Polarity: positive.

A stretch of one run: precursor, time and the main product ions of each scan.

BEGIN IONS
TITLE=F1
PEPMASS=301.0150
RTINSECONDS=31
123.046 5
185.082 23
186.088 50
187.098 7
204.033 7
221.058 100
222.055 20
223.056 9
299.111 11
301.019 18
END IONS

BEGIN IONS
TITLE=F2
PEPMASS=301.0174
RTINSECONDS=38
167.070 6
185.082 25
186.090 33
204.033 6
221.058 100
222.064 13
223.056 21
299.105 5
299.145 7
301.015 19
END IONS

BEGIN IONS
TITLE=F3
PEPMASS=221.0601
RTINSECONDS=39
91.057 7
108.067 6
121.098 7
149.058 9
155.025 7
185.085 17
186.085 25
192.060 7
203.097 8
221.058 100
END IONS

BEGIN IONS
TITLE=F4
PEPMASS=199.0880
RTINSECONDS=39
109.066 45
123.043 45
124.044 55
131.032 54
139.037 42
139.077 100
155.070 42
181.083 48
187.022 58
188.066 54
END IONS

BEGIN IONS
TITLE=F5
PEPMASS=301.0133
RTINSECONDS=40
185.080 21
186.089 56
187.091 5
204.028 9
205.034 13
206.025 5
221.057 100
222.057 12
223.057 15
301.011 11
END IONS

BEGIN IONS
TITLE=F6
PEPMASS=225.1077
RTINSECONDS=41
99.045 5
115.041 5
149.098 6
169.008 5
174.955 6
189.097 5
195.041 7
206.063 11
209.088 6
225.110 100
END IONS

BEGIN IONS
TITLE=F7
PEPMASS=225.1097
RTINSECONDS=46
85.062 7
111.958 9
118.044 6
119.084 6
127.047 6
135.085 7
199.028 6
205.073 7
209.123 7
225.108 100
END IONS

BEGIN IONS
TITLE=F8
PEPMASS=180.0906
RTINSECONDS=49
130.011 7
143.105 7
144.060 11
155.038 7
159.068 10
162.093 5
165.039 5
168.098 6
171.085 100
180.090 83
END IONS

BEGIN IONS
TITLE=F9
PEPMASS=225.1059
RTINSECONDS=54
84.081 72
95.050 80
109.102 87
125.096 77
135.030 82
149.063 100
154.058 80
205.064 92
207.036 80
217.074 82
END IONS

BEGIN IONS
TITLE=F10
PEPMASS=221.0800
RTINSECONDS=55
130.967 24
133.044 32
160.077 31
163.075 24
167.102 28
170.069 26
181.086 33
183.117 29
185.084 35
186.089 100
END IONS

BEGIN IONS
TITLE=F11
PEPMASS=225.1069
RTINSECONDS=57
111.079 67
112.082 62
125.088 81
150.060 100
153.066 67
162.075 71
174.957 79
201.092 71
209.078 83
211.090 71
END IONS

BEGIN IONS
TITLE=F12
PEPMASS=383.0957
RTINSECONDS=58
156.957 7
181.079 13
183.102 20
205.048 7
221.040 9
223.095 15
225.107 32
308.016 8
381.253 8
383.092 100
END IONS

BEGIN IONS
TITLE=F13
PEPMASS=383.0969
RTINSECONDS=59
181.075 10
191.019 10
210.970 9
211.098 11
223.093 23
224.093 9
225.109 100
226.111 12
295.064 10
383.100 84
END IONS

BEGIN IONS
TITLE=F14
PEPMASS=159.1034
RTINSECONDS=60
81.069 11
85.034 4
94.068 4
97.066 45
99.088 5
120.032 5
133.052 5
141.091 100
142.092 5
148.059 8
END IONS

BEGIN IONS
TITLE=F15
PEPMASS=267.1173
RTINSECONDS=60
147.065 11
150.024 12
157.107 9
165.088 10
174.906 13
223.116 11
232.088 10
252.102 10
265.102 8
267.121 100
END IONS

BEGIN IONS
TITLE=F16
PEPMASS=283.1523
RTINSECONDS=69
169.044 9
180.840 7
209.097 7
236.126 7
254.120 9
261.026 7
267.150 8
275.069 11
281.138 8
283.151 100
END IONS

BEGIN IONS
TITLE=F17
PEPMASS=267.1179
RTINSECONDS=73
96.052 9
139.041 9
186.083 10
196.086 12
209.115 9
231.068 9
232.087 10
248.053 9
249.107 12
267.120 100
END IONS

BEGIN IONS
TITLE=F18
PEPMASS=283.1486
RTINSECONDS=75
97.089 47
133.086 100
161.090 52
168.990 50
223.097 73
223.125 45
226.122 48
245.026 58
249.050 56
281.140 65
END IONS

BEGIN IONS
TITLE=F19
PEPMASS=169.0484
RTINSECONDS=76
98.036 7
109.028 8
111.008 8
126.028 8
134.013 8
141.054 16
142.063 12
146.037 10
151.075 13
169.048 100
END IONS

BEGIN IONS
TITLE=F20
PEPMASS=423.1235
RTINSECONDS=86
123.047 23
139.039 39
147.043 8
221.076 9
223.094 100
224.099 20
225.109 18
265.149 7
276.036 7
291.086 58
END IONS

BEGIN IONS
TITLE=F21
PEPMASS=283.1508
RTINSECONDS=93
89.059 13
133.052 8
133.082 11
157.052 8
173.011 7
177.090 8
208.105 8
235.081 9
251.071 14
283.153 100
END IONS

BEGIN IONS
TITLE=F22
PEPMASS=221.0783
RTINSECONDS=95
125.060 25
133.053 19
149.066 19
159.099 25
168.076 35
183.047 21
194.129 28
201.028 24
202.089 19
221.080 100
END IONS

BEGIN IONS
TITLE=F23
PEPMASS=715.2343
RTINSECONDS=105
137.060 14
185.090 12
186.080 12
367.096 11
369.116 100
370.119 11
385.262 10
394.078 11
446.007 9
497.027 13
END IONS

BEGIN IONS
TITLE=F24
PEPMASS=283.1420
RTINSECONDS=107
89.060 86
129.102 76
151.001 93
151.081 79
173.025 71
187.041 71
223.098 93
243.050 100
260.071 71
281.137 81
END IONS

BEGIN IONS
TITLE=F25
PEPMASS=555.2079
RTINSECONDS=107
137.059 9
209.077 100
237.115 12
277.088 9
283.145 13
323.148 12
369.107 13
370.124 22
371.666 9
375.091 10
END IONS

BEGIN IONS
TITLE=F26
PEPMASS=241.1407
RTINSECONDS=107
124.048 11
155.114 8
158.059 9
163.077 8
170.070 8
207.137 8
210.036 8
215.099 8
239.126 8
241.140 100
END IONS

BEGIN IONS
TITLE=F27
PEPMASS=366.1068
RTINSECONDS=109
153.056 45
169.037 33
185.083 100
198.066 35
200.089 35
221.077 34
225.076 46
288.917 34
291.128 38
347.167 71
END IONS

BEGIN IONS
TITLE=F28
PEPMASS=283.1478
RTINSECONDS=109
83.012 6
148.069 6
172.048 6
173.031 7
177.010 8
222.079 7
265.106 6
266.157 10
267.149 7
283.150 100
END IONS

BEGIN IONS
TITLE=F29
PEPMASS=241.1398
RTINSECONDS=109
102.093 9
119.086 8
123.030 8
156.055 10
167.066 22
172.958 11
181.050 8
181.079 14
206.109 9
241.140 100
END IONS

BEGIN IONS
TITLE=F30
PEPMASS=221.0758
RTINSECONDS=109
123.043 9
144.044 9
148.050 11
158.089 8
161.097 7
172.052 7
188.120 9
204.029 13
219.043 12
221.078 100
END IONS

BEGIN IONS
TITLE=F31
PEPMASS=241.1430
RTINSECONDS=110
84.082 6
123.079 7
123.121 7
128.106 6
158.971 6
183.050 7
189.098 7
208.086 8
231.054 8
241.141 100
END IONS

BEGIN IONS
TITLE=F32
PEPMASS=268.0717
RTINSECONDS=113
95.049 56
99.081 49
105.046 51
167.070 56
181.062 49
210.983 63
231.128 46
233.157 100
249.104 66
251.136 59
END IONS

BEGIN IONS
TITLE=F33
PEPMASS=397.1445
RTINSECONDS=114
181.089 13
184.063 6
198.133 7
209.078 100
210.081 7
235.097 10
251.021 6
266.124 6
269.101 7
345.145 7
END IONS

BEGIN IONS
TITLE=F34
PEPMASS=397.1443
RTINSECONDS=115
185.097 11
193.075 10
209.079 80
211.081 10
213.104 11
219.059 12
235.091 30
237.105 12
352.118 11
397.142 100
END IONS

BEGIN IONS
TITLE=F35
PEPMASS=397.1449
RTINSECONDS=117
163.080 8
197.112 11
200.043 8
209.077 12
235.097 12
248.090 9
267.013 8
379.120 10
395.156 11
397.146 100
END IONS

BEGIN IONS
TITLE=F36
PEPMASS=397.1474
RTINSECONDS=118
184.072 7
185.087 13
188.107 6
207.264 6
235.102 7
263.060 6
293.114 6
300.131 6
395.137 6
397.145 100
END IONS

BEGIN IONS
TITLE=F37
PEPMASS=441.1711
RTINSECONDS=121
136.011 13
228.067 12
235.058 11
239.071 17
241.144 11
271.167 12
321.177 12
334.095 11
426.255 12
441.170 100
END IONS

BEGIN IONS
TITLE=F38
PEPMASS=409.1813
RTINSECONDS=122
223.102 8
237.091 6
238.106 11
241.138 6
253.062 7
265.076 7
293.115 6
365.161 8
393.473 11
409.184 100
END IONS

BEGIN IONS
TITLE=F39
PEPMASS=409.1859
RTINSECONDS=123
169.099 6
204.041 6
207.059 8
209.079 11
225.111 9
267.129 8
321.124 7
365.148 13
407.140 7
409.185 100
END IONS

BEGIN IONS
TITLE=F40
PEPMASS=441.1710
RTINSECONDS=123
176.119 11
219.024 10
239.071 22
241.142 11
253.104 13
253.141 12
254.140 13
274.076 11
281.139 11
441.176 100
END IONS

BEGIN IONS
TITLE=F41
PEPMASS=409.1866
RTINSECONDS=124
136.065 6
184.075 9
193.078 6
195.093 8
209.078 17
222.085 5
361.143 5
365.158 7
391.189 19
409.191 100
END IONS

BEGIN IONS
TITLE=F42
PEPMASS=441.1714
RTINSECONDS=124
131.083 12
184.057 10
235.085 14
239.065 11
251.130 12
253.106 11
261.056 12
271.034 11
439.185 16
441.173 100
END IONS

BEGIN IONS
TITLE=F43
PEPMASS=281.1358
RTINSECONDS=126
134.095 6
159.085 6
209.029 6
237.107 6
260.048 6
262.133 6
265.141 10
268.073 5
279.117 7
281.135 100
END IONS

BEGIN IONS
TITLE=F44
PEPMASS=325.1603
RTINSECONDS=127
83.048 14
155.106 11
176.044 12
261.065 10
273.152 10
305.135 16
306.140 10
307.164 15
323.147 98
325.160 100
END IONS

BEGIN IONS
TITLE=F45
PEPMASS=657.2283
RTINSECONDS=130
83.051 6
156.011 19
207.135 7
271.032 100
272.028 15
325.152 8
341.191 7
383.192 6
397.186 6
411.198 7
END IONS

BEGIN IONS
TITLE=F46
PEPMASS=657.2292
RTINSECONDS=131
156.011 33
209.117 9
271.031 100
272.026 14
369.222 9
385.177 11
385.222 16
397.191 16
409.187 13
639.389 8
END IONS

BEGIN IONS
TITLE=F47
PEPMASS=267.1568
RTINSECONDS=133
103.073 12
121.066 18
143.093 13
183.114 12
209.112 18
230.063 11
231.139 16
249.107 19
249.148 16
267.154 100
END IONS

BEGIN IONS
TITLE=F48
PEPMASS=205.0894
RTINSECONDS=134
120.086 3
141.094 3
145.032 3
152.060 3
161.060 4
163.071 3
174.051 3
183.075 15
191.038 4
205.090 100
END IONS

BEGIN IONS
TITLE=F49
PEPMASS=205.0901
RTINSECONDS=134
97.066 5
107.086 4
126.056 5
139.051 4
145.103 4
161.065 9
170.079 4
183.078 16
197.172 4
205.090 100
END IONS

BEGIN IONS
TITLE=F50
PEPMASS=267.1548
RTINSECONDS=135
99.046 9
127.110 5
143.056 4
165.087 5
181.084 6
203.060 6
205.110 4
209.113 5
233.115 4
267.157 100
END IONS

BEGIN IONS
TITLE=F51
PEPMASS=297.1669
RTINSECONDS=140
143.030 5
149.060 12
167.083 5
199.095 5
203.071 7
203.105 6
250.079 7
275.108 5
295.143 5
297.166 100
END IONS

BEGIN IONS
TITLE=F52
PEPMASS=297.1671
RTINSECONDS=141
127.076 10
149.057 36
173.093 9
185.084 8
203.067 14
203.997 10
250.078 23
281.187 10
295.146 24
297.167 100
END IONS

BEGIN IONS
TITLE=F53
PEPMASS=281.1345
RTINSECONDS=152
89.058 7
165.089 8
175.004 5
183.102 5
185.097 9
223.096 5
247.139 8
265.141 18
279.124 10
281.136 100
END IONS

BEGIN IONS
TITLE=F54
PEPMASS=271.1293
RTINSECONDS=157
125.092 11
135.082 7
139.003 7
143.055 7
153.091 9
244.010 7
249.063 7
249.112 12
269.160 7
271.128 100
END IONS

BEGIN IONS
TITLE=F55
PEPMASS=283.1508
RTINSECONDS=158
101.060 13
123.041 62
167.066 7
172.131 8
225.107 22
247.134 8
265.144 28
267.170 16
281.135 9
283.149 100
END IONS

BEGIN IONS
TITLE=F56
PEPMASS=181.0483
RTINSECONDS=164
95.052 6
110.032 9
123.045 6
137.064 7
138.030 9
139.012 8
142.060 6
159.066 10
160.076 12
181.050 100
END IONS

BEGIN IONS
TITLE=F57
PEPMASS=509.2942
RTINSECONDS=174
181.049 7
265.141 34
266.154 3
267.151 11
321.135 3
323.119 3
323.145 3
507.180 4
507.254 5
509.296 100
END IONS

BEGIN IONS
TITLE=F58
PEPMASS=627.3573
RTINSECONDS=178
181.051 5
245.936 5
309.169 5
365.184 5
426.216 5
624.036 23
624.270 7
625.027 6
625.336 6
627.351 100
END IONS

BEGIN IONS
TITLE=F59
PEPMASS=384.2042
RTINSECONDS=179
89.062 4
133.089 3
139.044 2
144.074 3
157.092 2
232.131 3
365.199 2
381.697 4
382.195 4
384.203 100
END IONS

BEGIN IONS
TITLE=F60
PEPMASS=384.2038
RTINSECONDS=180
89.058 11
144.078 16
147.115 13
171.078 12
217.055 11
223.101 17
381.191 11
381.703 25
382.185 14
384.202 100
END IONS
